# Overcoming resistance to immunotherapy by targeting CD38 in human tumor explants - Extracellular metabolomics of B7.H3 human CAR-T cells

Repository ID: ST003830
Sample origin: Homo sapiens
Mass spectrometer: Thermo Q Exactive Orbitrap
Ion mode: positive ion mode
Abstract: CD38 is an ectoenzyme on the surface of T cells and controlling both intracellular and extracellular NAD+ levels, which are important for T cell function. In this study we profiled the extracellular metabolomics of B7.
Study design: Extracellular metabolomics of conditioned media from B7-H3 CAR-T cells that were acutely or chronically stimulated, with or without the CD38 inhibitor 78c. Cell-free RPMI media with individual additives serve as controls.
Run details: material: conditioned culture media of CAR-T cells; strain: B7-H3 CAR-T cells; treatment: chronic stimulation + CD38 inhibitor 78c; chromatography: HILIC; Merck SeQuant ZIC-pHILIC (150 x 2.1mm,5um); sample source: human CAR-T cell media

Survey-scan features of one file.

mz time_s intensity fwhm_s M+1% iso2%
309.079 778 6.2e5 13 10 -
319.161 784 1.7e6 27 14 -
166.071 784 1.1e6 37 7 -
147.077 793 1.7e6 44 - -
133.105 793 4.3e5 57 - -
152.047 795 4.2e5 86 - -
144.982 795 4.1e5 82 - -
104.071 796 2.0e6 59 6 -
190.108 796 6.6e5 50 - -
229.130 796 5.2e5 30 - -
118.086 797 3.2e6 48 - -
337.172 797 2.7e6 80 14 3
145.061 797 2.1e6 16 6 -
114.091 797 1.8e6 80 8 -
165.088 797 5.5e5 66 - -
325.160 798 1.1e6 15 - -
487.214 798 7.7e5 15 22 -
189.135 800 9.8e5 15 - -
130.080 803 7.2e5 19 - -
130.097 803 4.1e5 14 - -
246.181 805 2.9e6 19 14 -
234.077 805 8.2e5 83 - -
118.086 806 3.4e6 16 7 -
262.140 807 2.4e6 28 - -
147.160 807 7.0e5 10 - -
81.045 807 4.6e5 94 - -
130.125 807 3.7e5 10 - -
169.095 809 3.3e6 17 - -
147.107 809 2.4e6 17 - -
130.081 809 1.3e6 16 - -
359.164 809 1.0e6 21 - -
130.090 809 9.2e5 20 - -
194.085 810 6.6e5 35 - -
131.083 810 6.1e5 13 - -
137.117 810 3.7e5 15 - -
191.077 811 3.8e6 23 - -
128.071 811 3.3e6 13 - -
191.103 811 1.3e6 20 14 -
293.218 811 1.1e6 15 - -
154.124 811 9.2e5 17 - -
